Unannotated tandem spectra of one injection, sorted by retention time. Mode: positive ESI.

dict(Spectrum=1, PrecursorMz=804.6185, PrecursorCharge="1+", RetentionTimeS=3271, mass_to_charge=[146.981,184.073,246.088,247.093,599.500,621.482,745.471], y=[199,999,40,33,62,400,61])

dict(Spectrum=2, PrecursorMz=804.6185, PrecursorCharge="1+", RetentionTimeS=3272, mass_to_charge=[184.040,605.795,618.862,619.755,621.672,663.770,745.608,746.618,786.716,787.611], y=[93,26,35,179,155,30,999,47,87,21])

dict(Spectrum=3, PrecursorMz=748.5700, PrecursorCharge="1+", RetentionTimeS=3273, mass_to_charge=[184.042,185.024,186.024,623.620,624.612], y=[999,244,88,23,113])

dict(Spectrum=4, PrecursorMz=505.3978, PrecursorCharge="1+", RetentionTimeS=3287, mass_to_charge=[123.063,165.069,183.123,184.121,193.216,239.101,283.137,293.216,364.190,387.386,417.219,429.462,431.445,433.327,445.490,446.380,447.369,449.384,455.552,459.519,461.823,473.543,477.469,487.506,488.525,497.193], y=[35,34,41,29,22,23,32,21,96,20,36,22,40,25,65,33,65,159,25,64,22,24,38,999,189,65])

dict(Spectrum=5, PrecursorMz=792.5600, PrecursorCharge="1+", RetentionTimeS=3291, mass_to_charge=[184.062,605.668,606.687,607.663,608.477,651.652], y=[49,142,201,999,23,21])

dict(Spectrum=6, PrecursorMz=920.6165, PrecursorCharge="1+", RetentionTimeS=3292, mass_to_charge=[294.176,307.285,402.271,557.700,564.628,611.661,627.621,629.697,634.417,660.848,661.820,664.596,675.804,709.861,735.501,752.610,758.592,768.847,790.344,808.519,809.796,840.374,855.618,858.599,860.039,860.739,862.921,864.574,865.626,872.193,875.625,885.247,885.990,902.144,902.908,903.870], y=[49,39,41,39,42,75,49,42,38,52,48,64,49,48,66,67,41,70,64,80,40,46,43,48,40,61,167,999,206,78,49,38,63,106,250,227])

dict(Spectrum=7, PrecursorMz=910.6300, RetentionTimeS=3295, mass_to_charge=[283.114,307.174,325.332,575.550,603.606,605.782,628.312,629.897,631.802,645.387,651.691,655.842,669.764,676.759,677.834,714.787,716.765,721.736,772.125,780.725,797.066,830.140,833.681,846.787,848.008,850.861,852.762,853.404,866.906,874.181,875.010,878.752,888.859,892.527,893.712,894.876], y=[156,26,39,64,46,46,32,62,45,54,187,25,33,20,37,46,999,22,33,26,21,41,44,24,46,73,84,33,39,28,24,35,33,114,138,56])

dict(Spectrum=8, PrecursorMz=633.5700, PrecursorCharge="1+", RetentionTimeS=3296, mass_to_charge=[135.087,136.116,148.146,149.092,159.166,163.192,173.162,175.088,177.217,190.200,206.231,223.234,249.258,263.262,265.254,268.290,269.223,273.338,274.342,277.338,278.285,291.285,292.308,293.256,295.190,347.352,348.337,349.389,350.134,558.808,559.625,576.911,577.709,615.718,616.746], y=[112,53,70,50,50,72,52,72,67,76,70,43,53,64,72,291,132,183,165,39,40,404,501,274,48,430,999,700,73,123,369,79,140,170,66])

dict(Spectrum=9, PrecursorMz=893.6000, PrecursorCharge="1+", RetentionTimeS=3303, mass_to_charge=[365.392,386.349,507.410,524.474,526.793,584.482,608.737,609.567,627.456,629.764,631.515,632.769,633.771,651.551,709.332,752.736,755.425,758.846,761.932,762.742,775.733,792.873,799.883,808.862,815.962,817.388,818.017,833.824,835.031,835.749,849.822,856.995,869.014,875.139,875.866,876.948], y=[83,74,89,88,110,201,270,157,187,140,160,207,999,72,91,201,75,140,150,150,78,112,166,127,97,132,244,153,169,129,125,77,195,300,790,320])

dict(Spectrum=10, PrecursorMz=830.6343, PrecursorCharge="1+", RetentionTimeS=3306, mass_to_charge=[184.073,224.029,548.275,631.858,644.814,645.741,647.636,668.735,743.588,770.729,771.592,772.666,812.718,813.689,822.082], y=[151,26,21,27,32,222,151,29,81,54,999,103,117,31,21])

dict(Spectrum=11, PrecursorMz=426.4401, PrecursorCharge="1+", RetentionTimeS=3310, mass_to_charge=[102.111,119.140,129.052,154.178,196.104,239.117,245.245,259.267,266.255,285.356,286.342,299.371,309.277,320.371,328.302,338.357,343.721,367.359,370.324,390.369,396.487,397.128,408.464,409.396,418.463], y=[33,45,65,30,39,26,52,305,46,36,41,90,47,34,36,88,31,58,60,44,101,123,557,999,138])

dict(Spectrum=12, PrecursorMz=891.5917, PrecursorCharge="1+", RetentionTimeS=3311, mass_to_charge=[341.393,362.230,365.320,375.361,566.457,583.388,607.455,631.652,632.448,659.752,706.602,760.052,760.825,772.903,773.669,774.657,775.323,790.778,806.654,813.668,815.726,831.276,831.926,832.766,833.850,873.823,874.920,875.717], y=[21,33,24,26,26,101,43,999,30,31,47,47,117,46,56,184,27,100,149,30,45,26,74,39,63,187,74,30])

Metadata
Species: Homo sapiens
MS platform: LTQ Orbitrap Velos
Treatment: mock infection
Time: 48 h
Extract: MPLEx chloroform/methanol, organic phase
Material: primary human airway epithelial cells
Method: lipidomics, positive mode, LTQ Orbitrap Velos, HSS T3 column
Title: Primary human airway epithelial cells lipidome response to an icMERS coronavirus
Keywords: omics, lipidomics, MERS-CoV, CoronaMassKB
